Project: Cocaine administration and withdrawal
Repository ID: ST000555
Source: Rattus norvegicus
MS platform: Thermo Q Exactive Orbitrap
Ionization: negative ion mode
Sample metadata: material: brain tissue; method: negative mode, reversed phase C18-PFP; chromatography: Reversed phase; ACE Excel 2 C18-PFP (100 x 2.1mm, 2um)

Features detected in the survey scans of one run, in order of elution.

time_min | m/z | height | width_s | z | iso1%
3.31 | 197.0 | 1.3e4 | 2 | - | -
3.31 | 985.0 | 1.0e4 | 2 | 1 | 37
3.31 | 787.5 | 7.7e3 | 5 | - | -
3.32 | 333.1 | 1.5e4 | 1 | - | -
3.32 | 322.2 | 8.9e3 | 3 | - | -
3.32 | 341.2 | 6.9e3 | 3 | - | -
3.33 | 476.2 | 1.8e4 | 2 | 1 | 36
3.33 | 243.2 | 1.5e4 | 2 | - | -
3.33 | 240.1 | 9.1e3 | 2 | - | -
3.33 | 784.9 | 5.7e3 | 2 | - | -
3.34 | 862.0 | 1.0e4 | 2 | 1 | 43
3.35 | 957.3 | 7.5e3 | 3 | - | -
3.35 | 998.5 | 5.6e3 | 2 | - | -
3.36 | 946.2 | 1.3e4 | 4 | 1 | 66
3.36 | 689.0 | 7.0e3 | 2 | - | -
3.37 | 935.8 | 3.1e4 | 4 | 1 | 15
3.37 | 304.2 | 2.4e4 | 2 | 1 | 20
3.37 | 359.2 | 1.0e4 | 3 | - | -
3.37 | 405.3 | 9.2e3 | 2 | 1 | 20
3.37 | 867.7 | 6.3e3 | 3 | - | -
3.37 | 578.4 | 5.9e3 | 2 | - | -
3.37 | 350.2 | 2.9e4 | 2 | 1 | 17
3.37 | 896.1 | 1.3e4 | 2 | - | -
3.37 | 796.9 | 1.2e4 | 3 | - | -
3.37 | 372.3 | 6.2e3 | 2 | - | -
3.38 | 930.0 | 1.4e4 | 3 | 1 | 65
3.38 | 796.6 | 1.2e4 | 5 | - | -
3.38 | 995.1 | 8.0e3 | 4 | 1 | 90
3.38 | 896.5 | 6.1e3 | 3 | - | -
3.39 | 431.2 | 2.8e4 | 2 | 1 | 21
3.39 | 292.2 | 1.5e4 | 2 | 1 | 22
3.40 | 190.1 | 2.1e4 | 2 | 1 | 21
3.40 | 460.3 | 8.0e3 | 2 | - | -
3.41 | 322.2 | 1.4e4 | 3 | - | -
3.41 | 931.7 | 1.2e4 | 2 | - | -
3.41 | 605.1 | 1.6e4 | 3 | 1 | 43
3.41 | 932.2 | 1.5e4 | 4 | 1 | 49
3.41 | 488.2 | 8.3e3 | 2 | - | -
3.41 | 977.7 | 7.5e3 | 3 | - | -
3.41 | 256.3 | 6.5e3 | 4 | - | -
3.42 | 787.7 | 1.2e4 | 3 | - | -
3.42 | 815.2 | 5.9e3 | 3 | - | -
3.43 | 818.6 | 1.2e4 | 2 | - | -
3.43 | 788.3 | 5.9e3 | 5 | - | -
3.44 | 281.2 | 2.0e4 | 2 | 1 | 23
3.44 | 980.7 | 7.2e3 | 2 | - | -
3.44 | 783.1 | 6.1e3 | 3 | - | -
3.44 | 326.4 | 5.7e3 | 2 | - | -
3.45 | 996.7 | 2.0e4 | 2 | 1 | 21
3.45 | 324.2 | 1.7e4 | 2 | 1 | 22
3.45 | 752.3 | 9.3e3 | 4 | 1 | 57
3.46 | 634.5 | 1.5e4 | 2 | 1 | 36
3.46 | 809.4 | 1.5e4 | 3 | - | -
3.46 | 381.3 | 1.2e4 | 2 | 1 | 14
3.46 | 978.6 | 1.2e4 | 2 | 1 | 60
3.46 | 925.9 | 1.0e4 | 3 | 1 | 47
3.46 | 872.5 | 8.1e3 | 2 | - | -
3.46 | 866.4 | 7.8e3 | 3 | - | -
3.46 | 993.6 | 6.4e3 | 4 | - | -
3.46 | 917.2 | 6.1e3 | 2 | - | -
3.46 | 944.2 | 5.9e3 | 4 | - | -
3.46 | 774.2 | 5.9e3 | 3 | - | -
3.47 | 824.9 | 2.2e4 | 2 | - | -
3.47 | 905.9 | 1.4e4 | 2 | - | -
3.47 | 862.5 | 1.1e4 | 3 | - | -
3.47 | 129.1 | 6.6e3 | 4 | - | -
3.47 | 948.1 | 5.8e3 | 2 | - | -
3.48 | 894.0 | 1.8e4 | 2 | - | -
3.48 | 961.4 | 6.5e3 | 3 | 1 | 70
3.48 | 594.0 | 5.9e3 | 4 | - | -
3.49 | 386.3 | 1.1e4 | 2 | - | -
3.49 | 792.0 | 1.1e4 | 3 | 1 | 21
3.49 | 908.0 | 8.5e3 | 2 | - | -
3.50 | 708.5 | 1.3e4 | 2 | 1 | 36
3.50 | 759.6 | 7.8e3 | 4 | - | -
3.50 | 350.3 | 5.8e3 | 2 | - | -
3.50 | 759.1 | 1.1e4 | 4 | 1 | 18
3.50 | 334.3 | 8.1e3 | 2 | - | -
3.50 | 938.7 | 7.5e3 | 2 | - | -
3.51 | 798.7 | 1.8e4 | 4 | - | -
3.51 | 801.6 | 9.9e3 | 2 | 1 | 60
3.51 | 328.3 | 9.7e3 | 3 | - | -
3.51 | 870.5 | 6.8e3 | 3 | 1 | 71
3.51 | 638.8 | 5.7e3 | 2 | - | -
3.52 | 195.1 | 8.8e3 | 4 | - | -
3.52 | 964.5 | 8.2e3 | 2 | 1 | 72
3.52 | 239.0 | 6.5e3 | 5 | - | -
3.53 | 679.6 | 2.5e4 | 2 | 1 | 23
3.53 | 723.3 | 2.2e4 | 2 | - | -
3.53 | 578.4 | 1.1e4 | 2 | - | -
3.53 | 723.9 | 6.0e3 | 5 | - | -
3.54 | 708.6 | 2.0e4 | 2 | - | -
3.54 | 375.1 | 1.4e4 | 2 | 1 | 28
3.54 | 415.2 | 1.2e4 | 2 | 1 | 37
3.54 | 207.1 | 1.2e4 | 2 | - | -
3.54 | 872.8 | 1.0e4 | 5 | 1 | 51
3.54 | 654.5 | 6.2e3 | 3 | - | -
3.55 | 774.0 | 2.8e4 | 2 | 1 | 25
3.55 | 619.0 | 1.4e4 | 3 | - | -
3.55 | 377.2 | 7.3e3 | 2 | - | -
3.56 | 900.8 | 9.1e3 | 3 | - | -
3.57 | 872.2 | 6.8e3 | 2 | - | -
3.57 | 344.2 | 6.0e3 | 2 | - | -
3.58 | 598.3 | 2.6e4 | 2 | - | -
3.58 | 755.7 | 1.0e4 | 3 | - | -
3.59 | 748.1 | 3.7e4 | 2 | 1 | 26
3.59 | 997.6 | 2.3e4 | 2 | 1 | 27
3.59 | 892.2 | 1.1e4 | 2 | 1 | 85
3.59 | 903.1 | 6.2e3 | 3 | - | -
3.59 | 944.6 | 5.9e3 | 4 | - | -
3.60 | 935.6 | 5.8e3 | 4 | 1 | 41
3.62 | 527.1 | 2.2e4 | 2 | 1 | 32
3.62 | 487.4 | 1.8e4 | 3 | 1 | 36
3.62 | 512.5 | 1.2e4 | 3 | - | -
3.62 | 457.2 | 9.4e3 | 2 | - | -
3.62 | 908.9 | 8.7e3 | 1 | - | -
3.62 | 489.4 | 8.3e3 | 2 | 1 | 41
3.62 | 345.2 | 8.1e3 | 2 | 1 | 31
3.62 | 865.2 | 7.4e3 | 4 | - | -
3.63 | 857.6 | 1.3e4 | 3 | 1 | 27
3.63 | 473.5 | 9.1e3 | 4 | 1 | 38
3.63 | 901.5 | 5.9e3 | 1 | 1 | 49
3.64 | 794.6 | 1.1e4 | 3 | - | -
3.64 | 806.0 | 1.1e4 | 2 | - | -
3.64 | 816.4 | 1.0e4 | 2 | 1 | 46
3.64 | 983.9 | 1.0e4 | 2 | - | -
3.65 | 428.3 | 8.8e3 | 5 | - | -
3.66 | 828.8 | 6.7e3 | 2 | - | -
3.67 | 410.3 | 3.8e4 | 3 | 1 | 23
3.67 | 856.8 | 1.8e4 | 4 | - | -
3.67 | 271.0 | 1.4e4 | 2 | - | -
3.67 | 984.6 | 1.3e4 | 2 | 1 | 55
3.67 | 336.2 | 1.1e4 | 2 | 1 | 22
3.67 | 243.2 | 6.6e3 | 4 | - | -
3.67 | 279.1 | 6.2e3 | 3 | - | -
3.67 | 227.2 | 5.7e3 | 3 | - | -
3.68 | 915.7 | 2.0e4 | 4 | 1 | 34
3.68 | 680.0 | 1.1e4 | 4 | - | -
3.68 | 898.7 | 1.1e4 | 3 | 1 | 62
3.68 | 587.4 | 6.5e3 | 2 | - | -
3.68 | 903.5 | 1.6e4 | 3 | 1 | 56
3.68 | 669.2 | 7.5e3 | 4 | - | -
3.68 | 956.2 | 7.0e3 | 4 | 1 | 60
3.68 | 955.4 | 6.6e3 | 4 | - | -
3.69 | 728.7 | 6.3e3 | 2 | - | -
3.69 | 802.2 | 5.8e3 | 6 | - | -
3.70 | 933.7 | 3.9e4 | 3 | 1 | 38
3.70 | 830.8 | 2.1e4 | 2 | 1 | 19
3.70 | 405.2 | 1.6e4 | 3 | - | -
3.70 | 143.1 | 1.6e4 | 4 | - | -
3.70 | 197.1 | 1.2e4 | 3 | - | -
3.70 | 408.3 | 8.8e3 | 2 | 1 | 40
3.70 | 944.8 | 8.3e3 | 3 | 1 | 36
3.70 | 726.7 | 6.5e3 | 4 | - | -
3.71 | 934.0 | 3.3e4 | 4 | 1 | 45
3.72 | 853.1 | 1.9e4 | 3 | - | -
3.72 | 682.4 | 7.9e3 | 3 | - | -
3.73 | 705.1 | 1.4e4 | 2 | - | -
3.73 | 777.3 | 7.9e3 | 3 | - | -
3.73 | 358.1 | 6.8e3 | 2 | - | -
3.73 | 621.8 | 5.7e3 | 2 | - | -
3.73 | 777.9 | 1.0e4 | 2 | - | -
3.73 | 846.5 | 6.4e3 | 2 | 1 | 37
3.74 | 806.1 | 3.4e4 | 2 | 1 | 15
3.75 | 550.3 | 6.1e3 | 2 | 1 | 28
3.76 | 997.9 | 2.6e4 | 2 | 1 | 41
3.76 | 755.3 | 9.3e3 | 3 | - | -
3.77 | 751.6 | 1.9e4 | 3 | - | -
3.77 | 600.9 | 9.9e3 | 3 | - | -
3.77 | 956.7 | 8.5e3 | 3 | 1 | 53
3.77 | 905.0 | 7.2e3 | 4 | - | -
3.78 | 641.7 | 2.1e4 | 3 | - | -
3.78 | 241.1 | 1.8e4 | 3 | 1 | 23
3.78 | 341.1 | 6.3e3 | 2 | - | -
3.78 | 802.2 | 3.0e4 | 2 | - | -
3.79 | 664.6 | 1.4e4 | 3 | - | -
3.79 | 198.2 | 1.3e4 | 2 | - | -
3.79 | 397.1 | 1.2e4 | 2 | 1 | 22
3.79 | 430.3 | 8.6e3 | 3 | 1 | 45
3.79 | 328.2 | 6.6e3 | 2 | - | -
3.80 | 780.0 | 3.2e4 | 3 | - | -
3.80 | 973.8 | 3.0e4 | 3 | 1 | 45
3.80 | 831.5 | 1.2e4 | 5 | - | -
3.80 | 969.8 | 9.6e3 | 3 | 1 | 16
3.81 | 820.1 | 1.3e4 | 2 | - | -
3.81 | 454.2 | 7.0e3 | 2 | 1 | 31
3.82 | 950.1 | 9.5e3 | 3 | 1 | 23
3.82 | 789.4 | 7.5e3 | 3 | 1 | 57
3.82 | 994.9 | 6.0e3 | 3 | 1 | 67
3.83 | 666.1 | 2.2e4 | 5 | - | -
3.83 | 439.3 | 6.6e3 | 5 | - | -
3.83 | 770.6 | 6.1e3 | 2 | 1 | 31
3.83 | 657.2 | 6.0e3 | 2 | 1 | 58
3.84 | 532.4 | 1.2e4 | 2 | 1 | 17
3.84 | 698.3 | 1.0e4 | 4 | - | -
3.85 | 281.2 | 1.8e4 | 4 | 1 | 27
3.85 | 601.4 | 1.4e4 | 3 | 1 | 24
3.85 | 888.5 | 1.1e4 | 2 | - | -
3.85 | 698.1 | 9.3e3 | 4 | - | -
3.85 | 683.2 | 6.0e3 | 3 | - | -
3.86 | 999.2 | 1.7e4 | 4 | - | -
3.86 | 708.2 | 1.2e4 | 2 | 1 | 12
3.86 | 494.2 | 9.3e3 | 2 | 1 | 35
3.86 | 749.6 | 7.9e3 | 3 | 1 | 18
3.86 | 944.7 | 7.6e3 | 4 | - | -
3.86 | 249.1 | 6.9e3 | 3 | - | -
3.87 | 749.1 | 3.3e4 | 2 | - | -
3.87 | 364.2 | 2.1e4 | 2 | 1 | 23
3.87 | 609.8 | 1.7e4 | 3 | 1 | 13
3.87 | 998.5 | 1.4e4 | 4 | - | -
3.87 | 762.8 | 1.3e4 | 3 | - | -
3.87 | 599.1 | 1.3e4 | 2 | - | -
3.87 | 860.3 | 1.2e4 | 2 | - | -
3.88 | 744.7 | 1.1e4 | 2 | - | -
3.88 | 813.6 | 1.1e4 | 2 | - | -
3.88 | 363.2 | 1.1e4 | 2 | - | -
3.88 | 317.2 | 6.9e3 | 2 | - | -
3.88 | 570.4 | 5.7e3 | 3 | 1 | 57
3.88 | 650.4 | 1.9e4 | 3 | - | -
3.88 | 346.1 | 1.9e4 | 2 | 1 | 25
3.88 | 834.5 | 1.2e4 | 2 | - | -
3.89 | 477.3 | 3.1e4 | 2 | 1 | 32
3.89 | 430.3 | 1.0e4 | 3 | 1 | 35
3.89 | 808.6 | 8.7e3 | 2 | - | -
3.90 | 796.6 | 3.7e4 | 2 | - | -
3.90 | 636.2 | 8.5e3 | 2 | - | -
3.91 | 885.1 | 2.3e4 | 3 | - | -
3.91 | 411.3 | 7.0e3 | 3 | - | -
3.92 | 250.7 | 1.9e4 | 3 | - | -
3.92 | 373.3 | 1.2e4 | 2 | 1 | 37
3.92 | 648.4 | 1.2e4 | 4 | - | -
3.92 | 350.3 | 6.3e3 | 2 | - | -
3.92 | 269.2 | 3.8e4 | 2 | 1 | 15
3.92 | 309.2 | 5.7e3 | 3 | - | -
3.93 | 680.6 | 8.9e3 | 2 | - | -
3.93 | 150.1 | 6.4e3 | 2 | - | -
3.93 | 518.1 | 6.1e3 | 3 | - | -
3.94 | 853.0 | 1.5e4 | 2 | 1 | 41
3.94 | 483.3 | 7.9e3 | 2 | 1 | 38
3.94 | 692.4 | 6.2e3 | 1 | 1 | 29
3.94 | 228.1 | 6.0e3 | 3 | - | -
3.95 | 907.2 | 1.0e4 | 3 | 1 | 46
3.95 | 810.9 | 7.3e3 | 1 | - | -
3.95 | 637.1 | 6.2e3 | 4 | - | -
3.96 | 680.3 | 3.1e4 | 3 | - | -
3.96 | 981.0 | 1.6e4 | 3 | - | -
3.96 | 787.9 | 1.3e4 | 2 | - | -
3.96 | 992.1 | 1.1e4 | 3 | 1 | 23
3.96 | 849.7 | 6.5e3 | 2 | - | -
3.97 | 629.8 | 3.0e4 | 2 | 1 | 5
3.97 | 787.3 | 2.6e4 | 3 | - | -
3.97 | 730.9 | 1.7e4 | 3 | - | -
3.97 | 265.0 | 1.7e4 | 2 | 1 | 12
3.97 | 731.7 | 1.5e4 | 3 | - | -
3.97 | 975.3 | 9.9e3 | 2 | - | -
3.97 | 411.3 | 9.6e3 | 2 | - | -
3.97 | 584.7 | 9.0e3 | 2 | 1 | 27
3.97 | 974.6 | 8.0e3 | 3 | - | -
3.97 | 558.5 | 7.1e3 | 1 | - | -
3.97 | 543.9 | 5.9e3 | 2 | - | -
3.97 | 838.1 | 3.5e4 | 2 | 1 | 16
3.97 | 834.3 | 2.1e4 | 3 | - | -
3.97 | 981.5 | 1.5e4 | 2 | 1 | 28
3.97 | 980.5 | 8.2e3 | 3 | - | -
3.98 | 242.2 | 2.3e4 | 2 | 1 | 22
3.98 | 834.8 | 1.1e4 | 4 | 1 | 21
3.98 | 469.3 | 7.1e3 | 2 | 1 | 38
3.99 | 274.2 | 1.6e4 | 2 | 1 | 23
4.00 | 897.4 | 8.0e3 | 3 | - | -
4.01 | 862.9 | 2.5e4 | 2 | - | -
4.01 | 444.3 | 1.5e4 | 2 | 1 | 29
4.01 | 298.2 | 1.3e4 | 2 | 1 | 26
4.01 | 930.3 | 1.5e4 | 2 | - | -
4.01 | 863.4 | 9.3e3 | 3 | - | -
4.01 | 350.3 | 5.9e3 | 2 | - | -
4.02 | 647.0 | 9.2e3 | 2 | - | -
4.02 | 973.8 | 7.5e3 | 4 | - | -
4.02 | 458.3 | 6.9e3 | 4 | - | -
4.03 | 697.7 | 2.6e4 | 2 | 1 | 19
4.03 | 766.4 | 2.5e4 | 2 | - | -
4.03 | 392.3 | 1.5e4 | 2 | 1 | 34
4.03 | 791.5 | 9.4e3 | 2 | - | -
4.03 | 574.5 | 9.2e3 | 2 | - | -
4.03 | 730.3 | 7.0e3 | 3 | - | -
4.03 | 931.7 | 6.9e3 | 3 | - | -
4.04 | 931.1 | 1.3e4 | 4 | - | -
4.04 | 781.1 | 1.3e4 | 3 | 1 | 28
4.04 | 767.0 | 9.0e3 | 2 | - | -
4.05 | 805.7 | 7.9e3 | 2 | 1 | 73
4.05 | 313.2 | 7.0e3 | 1 | - | -
4.05 | 987.3 | 5.9e3 | 2 | 1 | 62
4.05 | 757.5 | 5.7e3 | 2 | 1 | 62
4.05 | 442.2 | 1.2e4 | 2 | 1 | 31
4.05 | 415.3 | 9.6e3 | 2 | - | -
4.05 | 776.8 | 9.4e3 | 3 | - | -
4.06 | 332.1 | 2.6e4 | 2 | 1 | 25
4.06 | 940.5 | 9.7e3 | 4 | - | -
4.07 | 827.6 | 2.5e4 | 2 | - | -
4.07 | 845.4 | 2.5e4 | 2 | - | -
4.07 | 794.3 | 1.0e4 | 4 | 1 | 52
4.07 | 940.1 | 7.3e3 | 2 | 1 | 63
4.07 | 777.3 | 7.1e3 | 4 | 1 | 41
4.07 | 784.4 | 5.9e3 | 4 | - | -
4.07 | 311.1 | 5.7e3 | 3 | - | -
4.08 | 253.1 | 1.3e4 | 3 | - | -
4.08 | 317.1 | 8.3e3 | 2 | - | -
4.08 | 377.2 | 6.8e3 | 2 | - | -
4.08 | 828.3 | 1.5e4 | 2 | - | -
4.08 | 155.2 | 1.3e4 | 2 | - | -
4.08 | 410.4 | 1.1e4 | 2 | - | -
4.08 | 452.2 | 6.1e3 | 2 | - | -
4.08 | 154.2 | 6.0e3 | 2 | - | -
4.08 | 414.3 | 5.9e3 | 2 | - | -
4.09 | 228.9 | 5.6e3 | 3 | 1 | 23
4.10 | 271.2 | 1.8e4 | 2 | 1 | 25
4.10 | 984.6 | 1.1e4 | 2 | 1 | 36
4.10 | 313.2 | 5.8e3 | 2 | - | -
4.11 | 531.3 | 3.3e4 | 3 | 1 | 37
4.11 | 321.2 | 1.1e4 | 2 | - | -
4.11 | 614.7 | 9.3e3 | 2 | - | -
4.11 | 985.0 | 7.8e3 | 4 | - | -
4.11 | 637.1 | 7.2e3 | 3 | - | -
4.11 | 458.3 | 6.8e3 | 2 | - | -
4.11 | 401.4 | 1.1e4 | 2 | 1 | 26
4.11 | 592.9 | 1.0e4 | 3 | - | -
4.12 | 355.2 | 1.3e4 | 2 | - | -
4.12 | 628.9 | 8.6e3 | 3 | 1 | 25
4.12 | 880.5 | 6.0e3 | 4 | - | -
4.12 | 767.4 | 5.6e3 | 3 | - | -
4.13 | 274.1 | 2.8e4 | 2 | 1 | 15
4.13 | 879.8 | 2.2e4 | 2 | - | -
4.13 | 141.0 | 1.9e4 | 3 | - | -
4.13 | 679.6 | 1.8e4 | 2 | 1 | 25
4.13 | 143.1 | 1.6e4 | 2 | - | -
4.13 | 930.3 | 1.1e4 | 2 | - | -
4.13 | 771.1 | 7.3e3 | 2 | 1 | 49
4.13 | 443.3 | 6.8e3 | 3 | - | -
4.14 | 838.7 | 3.4e4 | 2 | - | -
4.14 | 594.3 | 3.3e4 | 2 | 1 | 32
4.14 | 296.7 | 2.8e4 | 1 | - | -
4.14 | 870.1 | 2.6e4 | 3 | 1 | 16
4.14 | 819.2 | 1.5e4 | 3 | - | -
4.14 | 145.0 | 1.1e4 | 8 | 1 | 16
4.14 | 442.3 | 7.9e3 | 2 | - | -
4.14 | 616.2 | 6.6e3 | 2 | - | -
4.14 | 305.2 | 5.9e3 | 2 | 1 | 23
4.14 | 870.4 | 2.1e4 | 3 | - | -
4.14 | 197.1 | 1.2e4 | 2 | - | -
4.14 | 695.9 | 8.9e3 | 4 | 1 | 44
4.14 | 768.5 | 7.7e3 | 2 | - | -
4.14 | 294.2 | 6.4e3 | 2 | - | -
4.14 | 701.1 | 6.1e3 | 3 | - | -
4.15 | 949.9 | 7.0e3 | 2 | 1 | 34
4.16 | 127.1 | 7.2e3 | 2 | - | -
4.18 | 466.3 | 1.4e4 | 2 | 1 | 28
4.18 | 250.5 | 1.0e4 | 4 | - | -
4.18 | 502.2 | 9.2e3 | 2 | 1 | 47
4.18 | 589.4 | 7.1e3 | 2 | 1 | 49
4.18 | 655.6 | 6.3e3 | 4 | 1 | 38
4.18 | 524.3 | 5.9e3 | 2 | - | -
4.18 | 791.1 | 1.4e4 | 3 | 1 | 20
4.18 | 250.8 | 1.3e4 | 2 | - | -
4.19 | 791.5 | 2.6e4 | 2 | 1 | 11
4.19 | 314.3 | 7.5e3 | 3 | 1 | 30
4.19 | 528.4 | 5.7e3 | 4 | 1 | 55
4.20 | 535.3 | 6.7e3 | 3 | 1 | 53
4.21 | 471.4 | 3.7e4 | 3 | 1 | 26
4.21 | 493.3 | 8.3e3 | 4 | 1 | 47
4.21 | 257.2 | 7.9e3 | 2 | - | -
4.21 | 235.2 | 5.7e3 | 3 | - | -
4.22 | 385.1 | 2.7e4 | 2 | 1 | 23
4.22 | 872.5 | 1.8e4 | 3 | - | -
4.22 | 468.4 | 9.6e3 | 2 | - | -
4.23 | 307.3 | 1.0e4 | 2 | - | -
4.23 | 495.2 | 9.4e3 | 2 | - | -
4.23 | 653.6 | 8.5e3 | 2 | 1 | 35
4.24 | 871.6 | 1.6e4 | 3 | - | -
4.24 | 436.4 | 5.7e3 | 4 | - | -
4.25 | 414.4 | 3.6e4 | 3 | 1 | 29
4.26 | 602.8 | 3.5e4 | 2 | 1 | 18
4.26 | 803.6 | 2.3e4 | 3 | - | -
4.26 | 413.3 | 1.3e4 | 3 | - | -
4.28 | 281.2 | 3.5e4 | 2 | 1 | 15
4.29 | 431.2 | 1.8e4 | 2 | 1 | 38
4.29 | 434.2 | 9.5e3 | 2 | 1 | 33
4.29 | 986.9 | 7.0e3 | 2 | - | -
4.29 | 253.2 | 6.8e3 | 7 | - | -
4.30 | 549.4 | 3.9e4 | 2 | 1 | 34
4.31 | 471.4 | 1.7e4 | 2 | 1 | 40
4.31 | 502.3 | 7.6e3 | 2 | - | -
4.31 | 274.3 | 6.7e3 | 2 | - | -
4.31 | 571.5 | 6.2e3 | 2 | 1 | 41
4.32 | 347.3 | 9.8e3 | 2 | - | -
4.32 | 811.4 | 7.2e3 | 1 | - | -
4.33 | 404.3 | 7.7e3 | 2 | - | -
4.33 | 299.2 | 6.3e3 | 2 | - | -
4.34 | 487.3 | 1.3e4 | 2 | 1 | 37
4.34 | 314.1 | 8.8e3 | 2 | - | -
4.34 | 423.3 | 2.4e4 | 3 | 1 | 30
4.34 | 410.3 | 1.6e4 | 4 | 1 | 35
